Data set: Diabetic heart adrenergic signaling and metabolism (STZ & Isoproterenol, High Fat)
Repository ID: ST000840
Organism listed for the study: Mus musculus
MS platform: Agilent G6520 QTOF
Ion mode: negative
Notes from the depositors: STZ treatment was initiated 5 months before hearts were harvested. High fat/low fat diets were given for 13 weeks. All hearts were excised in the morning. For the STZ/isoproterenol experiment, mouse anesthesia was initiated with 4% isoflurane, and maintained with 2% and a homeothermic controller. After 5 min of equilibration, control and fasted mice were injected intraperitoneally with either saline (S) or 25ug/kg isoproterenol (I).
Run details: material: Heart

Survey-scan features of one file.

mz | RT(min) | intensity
415.163 | 9.79 | 6.8e2
173.946 | 9.81 | 9.7e2
465.120 | 9.81 | 9.1e2
152.929 | 9.81 | 8.7e2
272.869 | 9.81 | 8.5e2
402.120 | 9.81 | 8.2e2
984.951 | 9.81 | 8.0e2
329.075 | 9.82 | 1.3e3
317.081 | 9.82 | 7.9e2
515.251 | 9.84 | 8.2e2
635.323 | 9.84 | 7.7e2
219.833 | 9.84 | 7.5e2
326.013 | 9.87 | 1.2e3
198.943 | 9.87 | 9.0e2
196.983 | 9.87 | 6.9e2
188.927 | 9.89 | 1.1e3
234.907 | 9.91 | 1.3e3
261.042 | 9.92 | 9.4e2
447.246 | 9.92 | 8.9e2
288.054 | 9.92 | 8.5e2
287.897 | 9.92 | 6.9e2
432.238 | 9.96 | 8.4e2
318.130 | 9.96 | 7.9e2
372.113 | 9.96 | 7.8e2
473.247 | 9.96 | 7.0e2
234.983 | 9.97 | 9.2e2
488.236 | 9.97 | 6.8e2
346.073 | 10.01 | 8.9e2
599.211 | 10.01 | 8.4e2
465.113 | 10.02 | 9.6e2
341.016 | 10.02 | 9.0e2
673.331 | 10.02 | 6.8e2
202.041 | 10.06 | 8.5e2
209.921 | 10.06 | 8.3e2
230.903 | 10.06 | 8.1e2
248.958 | 10.07 | 1.3e3
329.073 | 10.09 | 1.1e3
489.253 | 10.09 | 9.9e2
290.048 | 10.09 | 8.4e2
445.196 | 10.09 | 7.7e2
503.252 | 10.09 | 7.5e2
407.254 | 10.09 | 7.5e2
275.037 | 10.09 | 7.3e2
332.078 | 10.10 | 8.9e2
599.204 | 10.10 | 8.2e2
513.265 | 10.10 | 7.5e2
196.892 | 10.14 | 1.2e3
250.971 | 10.14 | 1.0e3
155.936 | 10.14 | 7.4e2
255.808 | 10.15 | 8.6e2
195.894 | 10.15 | 6.8e2
406.142 | 10.17 | 1.1e3
699.347 | 10.17 | 7.7e2
262.989 | 10.17 | 7.1e2
829.251 | 10.17 | 7.1e2
177.028 | 10.19 | 1.2e3
248.028 | 10.19 | 1.2e3
444.113 | 10.19 | 1.0e3
515.260 | 10.20 | 9.8e2
331.084 | 10.22 | 1.2e3
402.119 | 10.22 | 1.0e3
343.088 | 10.24 | 7.9e2
531.260 | 10.24 | 7.5e2
407.256 | 10.25 | 7.7e2
290.054 | 10.25 | 7.3e2
330.074 | 10.25 | 6.9e2
331.088 | 10.27 | 1.1e3
389.104 | 10.27 | 1.0e3
332.085 | 10.27 | 9.0e2
346.077 | 10.29 | 8.1e2
253.000 | 10.29 | 8.0e2
238.874 | 10.29 | 6.7e2
193.044 | 10.30 | 1.0e3
259.967 | 10.30 | 9.3e2
291.086 | 10.30 | 9.0e2
638.179 | 10.30 | 8.3e2
198.880 | 10.30 | 7.8e2
174.818 | 10.30 | 7.7e2
446.223 | 10.30 | 6.9e2
432.242 | 10.32 | 9.5e2
361.169 | 10.32 | 8.9e2
635.327 | 10.32 | 7.5e2
515.252 | 10.34 | 9.7e2
120.024 | 10.34 | 7.7e2
156.941 | 10.34 | 7.3e2
406.138 | 10.35 | 1.0e3
402.126 | 10.35 | 8.8e2
341.016 | 10.35 | 8.7e2
465.114 | 10.37 | 1.0e3
138.932 | 10.37 | 8.1e2
599.207 | 10.37 | 7.5e2
699.352 | 10.37 | 6.9e2
195.023 | 10.37 | 6.7e2
470.233 | 10.39 | 1.2e3
517.248 | 10.39 | 9.1e2
257.804 | 10.40 | 7.8e2
198.945 | 10.40 | 7.4e2
318.130 | 10.40 | 7.3e2
234.985 | 10.40 | 7.1e2
359.098 | 10.40 | 6.7e2
132.859 | 10.42 | 1.3e3
444.220 | 10.42 | 8.3e2
661.336 | 10.42 | 7.4e2
316.046 | 10.44 | 1.1e3
1159.946 | 10.44 | 8.9e2
372.113 | 10.45 | 7.8e2
489.250 | 10.47 | 1.2e3
116.920 | 10.47 | 8.9e2
262.993 | 10.47 | 8.5e2
984.956 | 10.49 | 7.9e2
317.078 | 10.50 | 1.2e3
638.185 | 10.50 | 7.5e2
502.232 | 10.52 | 1.2e3
529.260 | 10.52 | 8.9e2
1004.970 | 10.54 | 7.6e2
195.895 | 10.54 | 6.7e2
262.988 | 10.55 | 1.1e3
196.984 | 10.55 | 7.2e2
635.321 | 10.57 | 7.9e2
233.030 | 10.59 | 1.2e3
389.103 | 10.59 | 1.1e3
221.830 | 10.59 | 7.4e2
444.118 | 10.60 | 9.4e2
214.902 | 10.60 | 8.4e2
516.246 | 10.60 | 7.3e2
501.247 | 10.62 | 1.2e3
474.221 | 10.62 | 8.4e2
198.882 | 10.62 | 8.3e2
291.084 | 10.62 | 8.0e2
531.256 | 10.62 | 7.4e2
431.157 | 10.64 | 1.1e3
458.195 | 10.65 | 8.1e2
333.085 | 10.67 | 7.6e2
505.241 | 10.69 | 7.0e2
262.991 | 10.72 | 1.3e3
691.950 | 10.72 | 7.8e2
527.252 | 10.72 | 7.1e2
517.254 | 10.73 | 1.1e3
390.108 | 10.73 | 1.0e3
446.217 | 10.73 | 7.3e2
288.054 | 10.75 | 1.2e3
346.075 | 10.75 | 1.0e3
292.875 | 10.75 | 7.3e2
472.221 | 10.77 | 1.1e3
168.825 | 10.77 | 1.1e3
432.241 | 10.77 | 9.9e2
416.246 | 10.77 | 8.6e2
404.207 | 10.78 | 8.0e2
192.057 | 10.80 | 1.1e3
521.086 | 10.80 | 1.1e3
290.052 | 10.80 | 8.1e2
261.111 | 10.80 | 7.9e2
367.227 | 10.80 | 7.7e2
292.878 | 10.80 | 6.7e2
261.044 | 10.82 | 7.6e2
235.097 | 10.82 | 7.0e2
444.120 | 10.83 | 1.0e3
174.944 | 10.83 | 9.5e2
504.244 | 10.83 | 7.1e2
663.326 | 10.83 | 7.1e2
402.119 | 10.85 | 1.1e3
372.109 | 10.85 | 9.8e2
110.991 | 10.85 | 7.3e2
304.048 | 10.87 | 9.9e2
520.089 | 10.88 | 8.8e2
404.213 | 10.88 | 7.9e2
195.019 | 10.88 | 7.5e2
527.251 | 10.88 | 7.5e2
516.250 | 10.88 | 7.4e2
448.245 | 10.88 | 7.0e2
445.197 | 10.90 | 1.0e3
196.890 | 10.90 | 8.7e2
319.070 | 10.90 | 6.7e2
463.255 | 10.92 | 8.6e2
531.262 | 10.92 | 7.4e2
176.885 | 10.92 | 7.3e2
359.096 | 10.92 | 7.2e2
699.344 | 10.92 | 6.8e2
519.250 | 10.92 | 6.7e2
406.136 | 10.93 | 1.1e3
275.088 | 10.93 | 1.0e3
421.203 | 10.93 | 9.4e2
209.053 | 10.95 | 7.6e2
829.251 | 10.97 | 7.2e2
328.005 | 10.97 | 6.7e2
316.044 | 10.98 | 1.1e3
253.000 | 10.98 | 1.0e3
230.902 | 10.98 | 8.1e2
468.222 | 10.98 | 6.8e2
638.184 | 10.98 | 6.7e2
543.267 | 11.00 | 6.8e2
527.245 | 11.00 | 6.8e2
404.116 | 11.02 | 7.3e2
503.251 | 11.03 | 1.3e3
488.246 | 11.03 | 1.2e3
291.085 | 11.03 | 1.0e3
390.108 | 11.03 | 9.6e2
196.893 | 11.03 | 8.6e2
448.248 | 11.03 | 7.5e2
434.265 | 11.03 | 7.0e2
177.028 | 11.05 | 1.0e3
275.039 | 11.05 | 8.2e2
367.050 | 11.05 | 7.7e2
504.253 | 11.05 | 7.6e2
174.942 | 11.07 | 1.0e3
195.021 | 11.07 | 8.1e2
520.094 | 11.07 | 7.3e2
432.241 | 11.08 | 1.2e3
488.239 | 11.10 | 1.0e3
299.803 | 11.10 | 8.1e2
699.338 | 11.10 | 7.4e2
367.223 | 11.12 | 1.0e3
421.208 | 11.12 | 8.4e2
516.240 | 11.12 | 6.7e2
444.212 | 11.13 | 1.0e3
261.040 | 11.13 | 8.3e2
444.112 | 11.15 | 1.0e3
543.267 | 11.15 | 8.7e2
156.938 | 11.15 | 6.8e2
491.247 | 11.17 | 8.6e2
195.893 | 11.17 | 6.7e2
304.046 | 11.18 | 1.2e3
290.049 | 11.18 | 8.2e2
446.213 | 11.18 | 7.9e2
529.258 | 11.20 | 1.2e3
517.248 | 11.20 | 1.2e3
445.196 | 11.20 | 1.1e3
268.888 | 11.20 | 8.1e2
499.246 | 11.20 | 6.9e2
234.984 | 11.20 | 6.8e2
449.262 | 11.22 | 1.2e3
458.194 | 11.22 | 9.0e2
358.138 | 11.22 | 7.7e2
444.220 | 11.23 | 1.0e3
414.231 | 11.23 | 8.0e2
328.011 | 11.23 | 7.3e2
318.126 | 11.23 | 7.1e2
364.871 | 11.23 | 7.0e2
192.058 | 11.25 | 1.1e3
463.254 | 11.25 | 9.1e2
291.085 | 11.25 | 8.3e2
514.250 | 11.25 | 6.9e2
416.249 | 11.27 | 1.0e3
474.225 | 11.27 | 9.0e2
527.243 | 11.27 | 8.4e2
262.989 | 11.27 | 8.0e2
465.120 | 11.27 | 7.9e2
544.264 | 11.28 | 6.7e2
285.082 | 11.30 | 1.3e3
317.081 | 11.30 | 1.3e3
372.112 | 11.30 | 9.3e2
404.209 | 11.30 | 7.5e2
367.048 | 11.30 | 7.0e2
332.085 | 11.32 | 1.0e3
275.041 | 11.32 | 9.2e2
348.077 | 11.32 | 8.2e2
530.264 | 11.32 | 8.0e2
195.023 | 11.32 | 8.0e2
367.224 | 11.33 | 1.0e3
460.214 | 11.33 | 8.0e2
462.241 | 11.33 | 7.3e2
415.156 | 11.35 | 1.1e3
346.076 | 11.35 | 1.0e3
372.114 | 11.35 | 9.9e2
444.118 | 11.35 | 9.3e2
500.233 | 11.35 | 9.1e2
360.121 | 11.35 | 8.2e2
171.820 | 11.35 | 7.6e2
504.254 | 11.35 | 7.0e2
516.248 | 11.35 | 6.9e2
214.900 | 11.37 | 1.1e3
192.056 | 11.37 | 1.0e3
196.890 | 11.37 | 9.6e2
361.172 | 11.37 | 8.0e2
675.326 | 11.37 | 7.3e2
729.329 | 11.37 | 7.0e2
209.921 | 11.37 | 6.9e2
316.046 | 11.38 | 1.2e3
727.329 | 11.38 | 1.1e3
288.051 | 11.38 | 1.1e3
208.057 | 11.38 | 1.1e3
259.964 | 11.38 | 8.3e2
673.332 | 11.40 | 1.0e3
458.201 | 11.40 | 8.0e2
431.157 | 11.41 | 1.2e3
474.222 | 11.41 | 8.2e2
268.885 | 11.41 | 6.7e2
488.250 | 11.43 | 1.2e3
472.225 | 11.43 | 1.2e3
275.089 | 11.43 | 9.6e2
448.234 | 11.43 | 7.4e2
290.054 | 11.43 | 7.4e2
359.092 | 11.45 | 7.6e2
403.158 | 11.45 | 7.4e2
233.029 | 11.46 | 1.2e3
389.106 | 11.46 | 1.1e3
248.032 | 11.46 | 1.1e3
257.805 | 11.46 | 1.0e3
435.256 | 11.46 | 7.6e2
490.249 | 11.46 | 7.5e2
304.150 | 11.46 | 7.2e2
504.259 | 11.46 | 6.8e2
292.875 | 11.48 | 1.2e3
291.083 | 11.48 | 8.3e2
637.310 | 11.48 | 7.7e2
1004.969 | 11.48 | 7.0e2
445.196 | 11.51 | 1.1e3
416.244 | 11.51 | 9.6e2
699.345 | 11.51 | 7.3e2
268.888 | 11.51 | 6.9e2
415.154 | 11.53 | 9.8e2
473.247 | 11.53 | 9.5e2
304.154 | 11.53 | 7.2e2
341.014 | 11.55 | 1.0e3
176.975 | 11.55 | 9.9e2
491.246 | 11.55 | 8.2e2
463.258 | 11.56 | 9.8e2
361.164 | 11.56 | 6.9e2
488.247 | 11.58 | 1.2e3
435.253 | 11.58 | 9.0e2
304.049 | 11.58 | 8.7e2
671.307 | 11.58 | 7.3e2
673.328 | 11.60 | 1.2e3
289.052 | 11.60 | 1.1e3
176.884 | 11.60 | 7.2e2
691.946 | 11.61 | 1.2e3
444.114 | 11.61 | 9.3e2
261.111 | 11.61 | 8.6e2
120.029 | 11.61 | 7.0e2
406.138 | 11.63 | 8.0e2
530.267 | 11.63 | 7.2e2
374.123 | 11.63 | 6.7e2
232.980 | 11.65 | 1.1e3
502.227 | 11.65 | 1.1e3
432.241 | 11.65 | 1.0e3
505.252 | 11.65 | 8.2e2
462.241 | 11.65 | 7.5e2
665.311 | 11.65 | 7.2e2
312.889 | 11.65 | 7.1e2
360.116 | 11.65 | 7.0e2
444.217 | 11.66 | 9.6e2
465.112 | 11.66 | 8.2e2
617.319 | 11.68 | 1.1e3
219.832 | 11.68 | 1.1e3
208.056 | 11.68 | 8.8e2
491.245 | 11.68 | 8.7e2
697.321 | 11.68 | 8.4e2
607.348 | 11.70 | 1.1e3
262.992 | 11.70 | 8.9e2
174.817 | 11.70 | 8.5e2
402.986 | 11.70 | 7.6e2
275.091 | 11.71 | 1.1e3
661.338 | 11.71 | 9.5e2
364.870 | 11.71 | 7.7e2
419.186 | 11.71 | 7.5e2
404.213 | 11.71 | 7.5e2
418.214 | 11.73 | 8.6e2
415.160 | 11.73 | 8.0e2
643.329 | 11.73 | 7.1e2
332.084 | 11.75 | 1.0e3
367.051 | 11.75 | 8.2e2
516.253 | 11.78 | 8.1e2
531.259 | 11.80 | 1.1e3
360.122 | 11.80 | 1.1e3
304.046 | 11.80 | 9.9e2
319.074 | 11.80 | 7.4e2
449.266 | 11.81 | 1.3e3
389.106 | 11.81 | 1.2e3
699.344 | 11.81 | 7.6e2
545.258 | 11.83 | 8.8e2
401.174 | 11.85 | 7.0e2
406.135 | 11.85 | 6.9e2
484.212 | 11.85 | 6.7e2
488.245 | 11.86 | 1.3e3
347.190 | 11.86 | 7.6e2
156.937 | 11.86 | 7.1e2
317.079 | 11.88 | 1.3e3
289.059 | 11.88 | 9.9e2
417.156 | 11.88 | 7.7e2
259.963 | 11.88 | 7.0e2
416.248 | 11.90 | 1.2e3
450.271 | 11.90 | 7.4e2
519.256 | 11.90 | 7.3e2
504.253 | 11.91 | 8.9e2
403.158 | 11.91 | 6.9e2
248.030 | 11.93 | 1.2e3
663.324 | 11.93 | 9.4e2
275.087 | 11.93 | 9.1e2
415.150 | 11.93 | 8.0e2
444.221 | 11.96 | 9.7e2
527.256 | 11.96 | 9.2e2
543.265 | 11.96 | 9.0e2
530.274 | 11.96 | 8.9e2
193.043 | 11.96 | 7.8e2
292.877 | 11.98 | 1.1e3
432.239 | 11.98 | 1.1e3
519.248 | 11.98 | 9.2e2
448.248 | 11.98 | 7.2e2
435.256 | 12.00 | 1.2e3
291.081 | 12.00 | 9.4e2
